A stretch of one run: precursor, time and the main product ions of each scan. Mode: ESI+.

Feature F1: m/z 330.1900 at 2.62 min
- very strong (> 60 %): 151.079 123.087
- strong (25–60 %): 184.081 169.089 148.011 105.078
- medium (5–25 %): 271.115 268.154 253.110 229.101 223.092 183.116 158.098 152.074 144.106 133.071 121.071 95.093

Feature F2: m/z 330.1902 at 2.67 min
- very strong (> 60 %): 330.192 151.081 123.084
- strong (25–60 %): 271.116 148.009 95.091
- medium (5–25 %): 268.154 253.108 229.098 223.093 187.090 184.046 169.090 144.105 141.096 136.083 124.090 105.075

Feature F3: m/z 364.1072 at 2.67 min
- very strong (> 60 %): 260.060
- strong (25–60 %): 135.048
- medium (5–25 %): 362.227 328.087 304.088 300.096 287.074 286.077 262.046 261.062 221.086 195.106 195.068 193.094 179.076 163.071 149.062 137.065

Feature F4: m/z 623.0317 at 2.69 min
- very strong (> 60 %): 623.032 540.006
- strong (25–60 %): 558.017 477.991
- medium (5–25 %): 559.014 541.009 478.984 475.993 457.986 455.989 415.970 413.976 393.969 351.961 331.952 291.935
- weak (≤ 5 %): 395.967 333.953

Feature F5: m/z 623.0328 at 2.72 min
- very strong (> 60 %): 623.032 540.003
- strong (25–60 %): 558.018 477.989 393.971
- medium (5–25 %): 541.009 475.995 457.986 455.988 415.972 413.976 353.953 351.963 331.955 329.956 289.946
- weak (≤ 5 %): 287.944 269.941

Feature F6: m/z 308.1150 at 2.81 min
- very strong (> 60 %): 137.101
- strong (25–60 %): 147.086 126.025 119.091
- medium (5–25 %): 262.117 246.117 246.086 188.071 167.109 165.091 149.097 138.103 127.020 123.086 121.105 109.107 107.093 95.090

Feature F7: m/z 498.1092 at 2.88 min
- very strong (> 60 %): 197.082
- strong (25–60 %): 277.040
- medium (5–25 %): 234.078 198.084 188.072 169.086
- weak (≤ 5 %): 196.077 154.064 126.026

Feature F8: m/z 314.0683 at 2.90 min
- very strong (> 60 %): 161.064 135.085
- medium (5–25 %): 286.078 272.061 244.061 244.032 239.131 228.076 175.057 165.061 162.092 162.071 152.009 136.078 133.070 119.057 109.103 105.076

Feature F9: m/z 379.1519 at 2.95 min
- very strong (> 60 %): 157.072
- medium (5–25 %): 347.120 301.118 287.104 283.107 269.103 268.100 241.102 226.086 217.090 199.079 184.136 182.083 155.032 153.078 145.065 139.065 99.063

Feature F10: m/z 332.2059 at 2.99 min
- very strong (> 60 %): 171.106 151.080 125.101 123.084
- strong (25–60 %): 332.203 330.191 273.130 255.120 227.129 189.115 169.090 153.096 144.103 143.111 105.079 97.108
- medium (5–25 %): 207.070 95.094

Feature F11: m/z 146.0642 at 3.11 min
- very strong (> 60 %): 118.071 117.063
- medium (5–25 %): 127.057 119.072 118.045
- weak (≤ 5 %): 117.121 116.057

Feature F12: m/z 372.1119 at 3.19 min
- very strong (> 60 %): 272.060
- strong (25–60 %): 248.168 220.171 205.087 149.064
- medium (5–25 %): 330.099 274.063 273.059 249.172 221.117 207.104 206.091 179.109 165.056 161.100 161.066 147.050 121.069

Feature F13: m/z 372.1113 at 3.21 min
- very strong (> 60 %): 272.060
- strong (25–60 %): 205.088 149.064
- medium (5–25 %): 330.102 273.065 249.112 248.160 223.100 221.125 220.172 207.103 190.085 179.108 177.095 165.057 135.083 126.030 121.071

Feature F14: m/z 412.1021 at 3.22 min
- very strong (> 60 %): 286.106 148.007
- strong (25–60 %): 394.097
- medium (5–25 %): 412.100 368.189 290.144 287.093 286.042 270.102 258.090 240.090 190.049 181.046 180.064 165.059 163.078 149.018 110.074

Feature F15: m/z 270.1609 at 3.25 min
- very strong (> 60 %): 270.159
- medium (5–25 %): 268.146 253.126 193.095 191.107 179.075 149.103
- weak (≤ 5 %): 252.128 227.109 187.115 168.083 161.091 159.081 147.082 144.085 143.081 137.059 135.086

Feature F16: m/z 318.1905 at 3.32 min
- very strong (> 60 %): 241.098
- strong (25–60 %): 283.108 256.097 226.075
- medium (5–25 %): 318.191 257.104 255.115 242.101 240.091 229.099 227.118 227.084 225.067 213.105 212.098 198.083 157.091 139.079

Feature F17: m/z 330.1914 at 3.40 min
- very strong (> 60 %): 151.079 123.086
- strong (25–60 %): 330.189 241.100 169.087
- medium (5–25 %): 271.121 253.106 229.096 203.107 198.095 167.068 152.082 146.065 144.105 121.066 107.095 105.076 95.092

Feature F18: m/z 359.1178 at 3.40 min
- very strong (> 60 %): 165.096
- strong (25–60 %): 245.050
- medium (5–25 %): 246.055 219.101 217.124 195.103 191.151 191.107 189.129 177.092 166.093 163.121 149.100 147.086 137.097 136.094 135.084 126.028

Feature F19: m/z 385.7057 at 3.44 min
- very strong (> 60 %): 230.116 201.127
- strong (25–60 %): 217.120 216.134 129.106
- medium (5–25 %): 361.093 313.184 307.088 301.117 291.128 255.103 244.103 229.113 216.106 192.107 160.078 157.100 102.062

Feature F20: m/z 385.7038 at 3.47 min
- very strong (> 60 %): 230.118 201.123
- strong (25–60 %): 216.135 129.107
- medium (5–25 %): 384.075 358.208 341.169 313.191 272.152 263.131 247.138 231.114 229.120 226.156 217.118 213.083 202.123 185.101

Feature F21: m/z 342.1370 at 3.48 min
- very strong (> 60 %): 135.085
- strong (25–60 %): 177.130 161.065
- medium (5–25 %): 288.087 259.091 258.077 257.092 231.088 229.089 219.104 191.146 163.078 159.117 149.102 137.102 136.092 133.068 126.027

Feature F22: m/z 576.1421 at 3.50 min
- very strong (> 60 %): 400.109
- strong (25–60 %): 382.094
- medium (5–25 %): 423.126 419.121 418.112 402.112 401.118 400.014 384.121 384.092 383.103
- weak (≤ 5 %): 425.131 402.176 333.140 144.094

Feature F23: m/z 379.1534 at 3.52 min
- very strong (> 60 %): 157.072
- medium (5–25 %): 342.086 317.147 283.070 265.130 217.097 199.081 188.147 184.138 171.084 159.078 158.077 153.079 151.059 147.089 145.065 139.059 119.087

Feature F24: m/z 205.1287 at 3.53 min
- very strong (> 60 %): 147.084
- medium (5–25 %): 157.069 149.099 148.087 147.053 143.073 135.084 133.068 128.067 119.092 118.072 105.078 103.062
- weak (≤ 5 %): 180.094 165.060 145.070 131.051 117.076

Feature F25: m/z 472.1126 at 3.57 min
- very strong (> 60 %): 367.105 351.129
- strong (25–60 %): 385.118 370.090 368.112 352.082 349.095
- medium (5–25 %): 386.128 386.092 371.099 369.139 353.116 353.083 352.133 337.086 335.081 334.074 309.113

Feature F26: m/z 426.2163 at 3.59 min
- very strong (> 60 %): 346.258
- strong (25–60 %): 269.175
- medium (5–25 %): 424.134 406.107 402.094 398.145 386.097 367.122 347.258 328.245 287.187 185.136 167.149 162.111 156.078 150.130 149.137 144.106

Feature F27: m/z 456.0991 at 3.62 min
- very strong (> 60 %): 456.100 412.106
- strong (25–60 %): 414.102
- medium (5–25 %): 438.083 416.103 415.103 413.110 396.104 394.105 386.094 371.118 370.115 360.078 352.106 302.096 250.078 218.004 199.993

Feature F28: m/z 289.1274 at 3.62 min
- very strong (> 60 %): 162.116
- strong (25–60 %): 199.989
- medium (5–25 %): 285.068 283.064 273.109 266.050 265.045 249.103 224.948 218.005 177.060 169.096 163.117 159.123 147.119 144.111 115.085 103.046

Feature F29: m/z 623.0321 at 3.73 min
- very strong (> 60 %): 623.032 540.007
- strong (25–60 %): 558.018 477.989
- medium (5–25 %): 585.250 541.012 478.985 475.989 457.976 455.989 415.971 413.978 393.973 351.962 333.951 331.956 291.936 289.943

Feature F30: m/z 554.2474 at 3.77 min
- very strong (> 60 %): 554.247
- strong (25–60 %): 552.233 536.240
- medium (5–25 %): 546.241 538.245 537.252 534.223 531.249 530.243 529.252 528.248 520.240 518.217 510.236 500.221 415.072 335.107 253.196

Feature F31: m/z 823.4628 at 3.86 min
- very strong (> 60 %): 433.329 415.319
- strong (25–60 %): 434.333 416.322
- medium (5–25 %): 549.307 531.297 514.290 513.286 495.277 469.351 452.344 451.339 435.336 397.309
- weak (≤ 5 %): 470.355 417.325

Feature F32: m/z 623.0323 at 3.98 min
- very strong (> 60 %): 623.031 540.005
- strong (25–60 %): 558.019 477.989
- medium (5–25 %): 541.007 478.987 475.995 457.983 455.988 415.974 413.977 393.971 351.960 331.954 329.958 289.944 287.948
- weak (≤ 5 %): 353.957

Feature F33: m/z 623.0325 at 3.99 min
- very strong (> 60 %): 623.031 540.006
- strong (25–60 %): 558.015 477.991 475.994 393.971
- medium (5–25 %): 541.007 478.989 457.986 455.986 415.973 413.976 373.966 351.960 331.953 289.945 287.947 269.941

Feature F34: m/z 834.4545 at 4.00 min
- very strong (> 60 %): 433.330 415.317
- strong (25–60 %): 571.291 491.333 473.323 469.351
- medium (5–25 %): 549.301 531.294 513.288 495.278 492.340 486.377 474.325 470.361 451.339 434.333 416.321 397.312

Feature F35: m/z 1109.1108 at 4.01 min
- very strong (> 60 %): 1017.664 433.331
- strong (25–60 %): 1039.641 1018.664 938.705 937.706 571.293 566.332 549.310 513.285 469.349 451.342 415.318
- medium (5–25 %): 1040.642 531.302 491.335 470.356 434.332

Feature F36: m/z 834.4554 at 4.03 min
- very strong (> 60 %): 433.330 415.320
- strong (25–60 %): 571.294 491.332 473.322 469.352 434.333 416.324
- medium (5–25 %): 566.335 549.307 513.285 495.272 492.338 486.378 474.328 470.353 451.339 397.305

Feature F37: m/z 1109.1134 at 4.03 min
- very strong (> 60 %): 1017.658 433.331 415.319
- strong (25–60 %): 1040.652 1039.644 1018.660 938.706 937.700 571.287 566.330 549.310 513.286 491.335 469.352 451.339 434.336
- medium (5–25 %): 1019.668 473.325

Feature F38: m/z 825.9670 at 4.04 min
- very strong (> 60 %): 433.329 415.319
- strong (25–60 %): 434.333 416.323
- medium (5–25 %): 549.307 531.298 514.291 513.287 495.276 469.351 452.343 451.340 435.336 417.326 397.309
- weak (≤ 5 %): 470.355

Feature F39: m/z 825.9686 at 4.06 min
- very strong (> 60 %): 433.329 415.319
- strong (25–60 %): 434.333 416.323
- medium (5–25 %): 549.309 531.298 514.289 513.287 495.277 469.351 451.340 435.336 417.326 397.310
- weak (≤ 5 %): 496.278 470.353 452.344

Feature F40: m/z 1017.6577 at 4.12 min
- very strong (> 60 %): 433.329 415.318
- medium (5–25 %): 937.705 513.285 495.273 469.353 452.352 451.344 434.332 417.319 416.324 415.255 398.311 397.306 379.274 159.108
- weak (≤ 5 %): 470.338 470.301

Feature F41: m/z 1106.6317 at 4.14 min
- very strong (> 60 %): 1017.659 937.704 433.329 415.320
- strong (25–60 %): 1039.643 1018.659 938.702 571.291 566.335 549.308 513.290 469.349 451.341 434.335
- medium (5–25 %): 1040.649 531.297 491.332 416.327

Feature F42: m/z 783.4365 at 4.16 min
- very strong (> 60 %): 235.134
- medium (5–25 %): 433.331 416.321 415.319 237.148 236.138 207.141
- weak (≤ 5 %): 397.309 181.090

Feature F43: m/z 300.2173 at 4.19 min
- very strong (> 60 %): 241.143
- strong (25–60 %): 300.217 255.114 241.099 157.051 144.104
- medium (5–25 %): 283.123 242.142 242.105 240.097 229.104 227.126 227.088 225.065 212.097 157.124 139.117 119.053

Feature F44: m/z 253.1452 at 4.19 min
- very strong (> 60 %): 179.075 151.078
- strong (25–60 %): 133.070
- medium (5–25 %): 211.136 197.074 175.119 165.132 152.082 135.087 109.073 105.075
- weak (≤ 5 %): 180.076 137.065 134.073 133.107

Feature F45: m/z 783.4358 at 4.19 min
- very strong (> 60 %): 235.135
- medium (5–25 %): 433.324 416.323 415.317 237.148 236.139 207.139 181.088
- weak (≤ 5 %): 397.305

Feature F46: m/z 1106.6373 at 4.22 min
- very strong (> 60 %): 1018.662 1017.662 566.336 433.330
- strong (25–60 %): 1040.649 1039.643 938.704 937.702 571.295 549.310 531.295 513.288 491.334 473.324 469.350 451.343 434.334 415.318

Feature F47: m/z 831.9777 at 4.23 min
- very strong (> 60 %): 433.329 415.318
- strong (25–60 %): 491.333 473.322 469.351 434.334 416.322
- medium (5–25 %): 571.290 566.337 549.308 531.296 513.288 495.276 492.338 486.376 474.329 451.338 397.309

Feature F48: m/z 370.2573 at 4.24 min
- very strong (> 60 %): 255.114
- strong (25–60 %): 325.156 297.125 243.113 209.158 191.147
- medium (5–25 %): 311.160 301.111 283.103 241.092 240.100 227.118 227.085 167.150 163.151 144.106 109.107 95.093

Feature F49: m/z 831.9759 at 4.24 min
- very strong (> 60 %): 433.330 415.319
- strong (25–60 %): 491.334 473.322 469.350 434.336
- medium (5–25 %): 571.291 566.337 549.307 531.295 513.286 495.278 492.335 486.378 470.351 451.345 416.323 397.308

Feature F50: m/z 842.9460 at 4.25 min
- very strong (> 60 %): 433.328 415.319
- strong (25–60 %): 416.324
- medium (5–25 %): 589.406 588.401 571.289 566.331 549.296 513.287 495.274 492.334 491.331 486.374 473.322 469.349 451.344 434.339 397.310

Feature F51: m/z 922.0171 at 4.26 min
- very strong (> 60 %): 922.012
- strong (25–60 %): 433.331 415.319
- medium (5–25 %): 572.294 571.284 549.313 513.287 495.267 491.323 473.320 469.358 451.340 434.331 416.323 371.178 370.177
- weak (≤ 5 %): 492.328 474.334

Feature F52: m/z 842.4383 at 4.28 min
- very strong (> 60 %): 433.329 415.320
- strong (25–60 %): 588.404 434.332 416.328
- medium (5–25 %): 589.401 571.290 566.340 549.313 531.300 513.284 495.279 491.333 473.328 470.357 469.350 451.336 397.303

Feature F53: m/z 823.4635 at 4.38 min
- very strong (> 60 %): 433.330 415.319
- strong (25–60 %): 434.333 416.323
- medium (5–25 %): 549.306 531.297 513.287 495.275 469.351 451.340 435.334 397.310
- weak (≤ 5 %): 514.291 470.357 452.346 417.327

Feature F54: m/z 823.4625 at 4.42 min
- very strong (> 60 %): 433.331 415.318
- strong (25–60 %): 434.335 416.321
- medium (5–25 %): 549.306 531.301 513.287 495.276 469.354 451.342 397.310
- weak (≤ 5 %): 470.350 435.340 417.325 159.106

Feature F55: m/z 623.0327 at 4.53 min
- very strong (> 60 %): 623.032 540.006
- strong (25–60 %): 558.016 477.988
- medium (5–25 %): 559.019 541.011 475.992 457.986 455.990 415.974 413.977 393.970 351.958 331.952 289.946
- weak (≤ 5 %): 373.966 353.957 291.939

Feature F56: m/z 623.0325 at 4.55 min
- very strong (> 60 %): 623.032 540.006
- strong (25–60 %): 558.018 477.989
- medium (5–25 %): 541.008 478.986 475.995 457.983 455.987 415.973 413.977 393.971 351.960 331.953 289.945
- weak (≤ 5 %): 395.965 353.955 269.938

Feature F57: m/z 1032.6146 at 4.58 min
- very strong (> 60 %): 464.281
- strong (25–60 %): 482.291 465.285
- medium (5–25 %): 501.307 500.301 483.295 466.282

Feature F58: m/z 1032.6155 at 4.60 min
- very strong (> 60 %): 464.281
- strong (25–60 %): 482.292 465.285
- medium (5–25 %): 501.306 500.302 483.295 466.283

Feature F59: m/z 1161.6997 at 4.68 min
- very strong (> 60 %): 417.334 399.324 381.314
- strong (25–60 %): 453.355 435.345 418.339 400.328 382.317 363.302
- medium (5–25 %): 629.391 611.377 593.366 575.358 557.346 497.291 454.359 436.349 364.307

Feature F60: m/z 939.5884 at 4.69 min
- very strong (> 60 %): 417.335 399.322
- strong (25–60 %): 497.288 418.339 400.328
- medium (5–25 %): 533.310 498.297 480.284 479.282 435.350 381.318
- weak (≤ 5 %): 479.216 401.332 382.317 354.250

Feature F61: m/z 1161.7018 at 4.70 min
- very strong (> 60 %): 417.335 399.324 381.313
- strong (25–60 %): 453.355 435.345 418.339 400.328 382.317 363.302
- medium (5–25 %): 629.390 611.379 593.368 575.357 557.348 497.293 479.282 436.349 364.307

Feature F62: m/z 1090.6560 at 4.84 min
- very strong (> 60 %): 522.324 504.313
- strong (25–60 %): 540.333 505.316
- medium (5–25 %): 558.346 541.337 524.326 523.327 506.315 475.339
- weak (≤ 5 %): 559.349 457.325 379.303

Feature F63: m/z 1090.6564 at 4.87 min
- very strong (> 60 %): 522.325 504.314
- strong (25–60 %): 540.334 523.327 505.316
- medium (5–25 %): 559.349 558.344 555.300 541.336 524.327 506.315 475.338 457.326 399.324 381.315 379.301

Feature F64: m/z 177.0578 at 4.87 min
- very strong (> 60 %): 149.027
- strong (25–60 %): 121.035
- medium (5–25 %): 150.028

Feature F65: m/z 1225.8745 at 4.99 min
- very strong (> 60 %): 373.272
- strong (25–60 %): 355.262
- medium (5–25 %): 818.586 817.583 799.574 391.283 374.275 356.266

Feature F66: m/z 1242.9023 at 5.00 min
- very strong (> 60 %): 426.320 373.273
- strong (25–60 %): 817.584
- medium (5–25 %): 834.609 819.592 818.587 799.574 428.327 427.323 391.282 374.277 356.266 355.262
- weak (≤ 5 %): 800.577

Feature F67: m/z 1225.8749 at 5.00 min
- very strong (> 60 %): 373.273
- strong (25–60 %): 374.276 355.262
- medium (5–25 %): 818.592 817.580 799.571 799.537 479.278 417.326 391.283 383.330 365.322 356.261
- weak (≤ 5 %): 497.287 481.300 381.311

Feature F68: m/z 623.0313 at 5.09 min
- very strong (> 60 %): 623.032 540.006
- strong (25–60 %): 558.020 477.989
- medium (5–25 %): 541.009 475.993 457.984 455.990 415.972 413.979 395.294 393.968 351.960 349.963 331.956 329.959 289.942 269.938

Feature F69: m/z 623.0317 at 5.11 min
- very strong (> 60 %): 623.034 540.006
- strong (25–60 %): 558.016 477.989
- medium (5–25 %): 559.025 541.008 475.994 457.979 455.987 415.973 413.977 393.973 351.957 333.944 331.956 291.940 289.944 287.948

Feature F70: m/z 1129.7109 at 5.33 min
- very strong (> 60 %): 401.340 383.329
- strong (25–60 %): 481.295 402.343 384.331 365.318
- medium (5–25 %): 613.387 578.377 577.368 559.350 541.355 517.322 482.303 463.285 437.361 419.351 399.318 366.320

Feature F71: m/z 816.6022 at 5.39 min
- very strong (> 60 %): 282.279
- medium (5–25 %): 301.292 300.289 283.282

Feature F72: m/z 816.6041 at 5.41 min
- very strong (> 60 %): 282.279
- medium (5–25 %): 300.289 283.283
- weak (≤ 5 %): 301.295 252.270

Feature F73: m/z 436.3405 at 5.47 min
- very strong (> 60 %): 365.285 347.272 239.183
- strong (25–60 %): 383.295 366.290 348.270 283.206 251.184 197.139 183.123 165.127 145.104
- medium (5–25 %): 384.297 225.160 223.150 201.168 171.120 157.102

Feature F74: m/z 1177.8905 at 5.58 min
- very strong (> 60 %): 357.278
- strong (25–60 %): 358.280
- medium (5–25 %): 375.289
- weak (≤ 5 %): 359.285

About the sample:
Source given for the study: animalia
Acquired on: maXis
Preparation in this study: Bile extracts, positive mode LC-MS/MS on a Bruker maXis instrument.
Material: bile
Method: positive mode LC-MS/MS, maXis
Study: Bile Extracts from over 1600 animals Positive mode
